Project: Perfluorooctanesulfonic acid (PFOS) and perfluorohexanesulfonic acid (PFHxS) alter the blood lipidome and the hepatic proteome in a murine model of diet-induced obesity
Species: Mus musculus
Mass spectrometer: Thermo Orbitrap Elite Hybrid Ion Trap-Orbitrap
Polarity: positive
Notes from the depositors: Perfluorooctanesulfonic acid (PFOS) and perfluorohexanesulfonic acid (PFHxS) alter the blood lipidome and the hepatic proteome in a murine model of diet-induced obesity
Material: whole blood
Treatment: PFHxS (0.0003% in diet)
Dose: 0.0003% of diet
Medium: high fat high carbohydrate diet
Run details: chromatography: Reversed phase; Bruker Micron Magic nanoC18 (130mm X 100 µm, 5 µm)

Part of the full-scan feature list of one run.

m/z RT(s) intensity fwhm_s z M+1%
625.698 367 1.2e3 39 1 43
852.595 367 1.1e3 63 - -
587.706 369 1.3e3 32 1 41
546.750 374 5.6e3 17 - -
540.733 374 4.1e3 17 - -
404.819 374 3.9e3 48 - -
448.783 374 3.8e3 8 - -
584.697 374 3.4e3 109 - -
704.646 374 3.2e3 35 - -
420.784 374 2.7e3 8 - -
548.726 374 2.4e3 8 - -
426.801 374 2.4e3 18 - -
442.766 374 2.4e3 8 - -
682.664 374 2.4e3 63 - -
577.680 374 2.3e3 22 - -
780.632 374 1.6e3 29 - -
758.650 374 1.5e3 15 - -
526.764 374 1.3e3 23 - -
646.713 374 1.2e3 55 - -
542.729 374 1.1e3 14 - -
766.663 374 1.1e3 31 - -
394.301 384 1.7e3 46 - -
392.288 388 1.7e3 95 - -
518.752 388 1.5e3 6 - -
398.802 388 1.2e3 35 - -
430.888 390 8.9e3 20 - -
432.885 390 7.8e3 14 1 13
428.891 390 4.8e3 12 - -
436.879 390 1.1e3 31 - -
393.298 395 6.4e3 47 - -
590.714 398 3.5e3 145 - -
452.870 411 2.1e3 9 - -
454.867 411 1.5e3 9 - -
850.251 427 1.3e4 7 1 73
815.214 427 7.7e3 9 1 73
965.250 427 5.4e3 9 - -
890.233 427 1.7e3 9 - -
967.248 427 1.7e3 22 - -
1221.345 427 1.4e3 25 - -
776.232 427 1.3e3 30 1 55
1040.268 427 1.3e3 21 - -
1001.266 427 1.1e3 18 - -
375.095 430 1.7e3 111 - -
447.123 433 4.8e3 69 - -
1111.289 433 2.4e3 15 - -
853.230 433 1.4e3 18 - -
850.251 436 1.6e4 8 1 73
998.288 436 8.9e3 9 1 87
815.214 436 7.3e3 15 1 75
963.251 436 7.0e3 17 1 87
924.270 436 3.4e3 19 1 89
1146.326 436 3.3e3 15 1 100
1112.290 436 2.7e3 18 1 98
855.206 436 2.6e3 17 - -
856.207 436 2.6e3 17 - -
1073.307 436 2.5e3 23 1 91
889.233 436 2.5e3 25 1 75
1038.271 436 2.2e3 15 1 86
1037.270 436 2.1e3 17 - -
1072.307 436 2.0e3 26 - -
1222.345 436 1.7e3 18 - -
1004.244 436 1.6e3 23 - -
1149.328 436 1.5e3 23 - -
1185.307 436 1.5e3 22 - -
527.069 437 1.8e3 113 - -
393.083 440 8.3e3 588 - -
726.689 441 1.1e3 84 - -
675.692 447 1.1e3 144 - -
578.741 454 1.7e3 227 - -
447.123 460 4.8e3 188 - -
669.675 460 1.2e3 136 - -
850.251 461 7.5e3 15 1 73
998.288 461 3.6e3 15 1 91
963.251 461 3.4e3 13 1 66
852.230 461 1.6e3 27 1 71
1146.326 461 1.3e3 13 - -
1072.308 461 1.2e3 12 1 105
1112.291 461 1.1e3 9 - -
1037.271 461 1.1e3 9 1 98
856.207 489 1.2e3 23 2 58
533.761 494 1.2e3 126 - -
850.251 497 6.8e3 7 - -
998.288 497 3.5e3 13 - -
963.252 497 2.9e3 14 - -
817.212 497 2.0e3 7 - -
924.270 497 1.3e3 22 - -
777.233 497 1.1e3 12 - -
1148.326 497 1.0e3 26 - -
584.758 499 1.2e3 136 - -
452.870 515 2.7e3 15 - -
454.867 515 2.4e3 9 - -
374.080 519 1.1e3 120 - -
850.251 523 1.5e4 9 1 74
998.288 523 8.3e3 7 1 93
963.251 523 6.7e3 9 1 90
815.214 523 5.6e3 10 1 75
924.270 523 3.5e3 9 1 76
852.230 523 2.5e3 12 1 74
890.233 523 2.4e3 10 1 72
889.232 523 2.3e3 12 - -
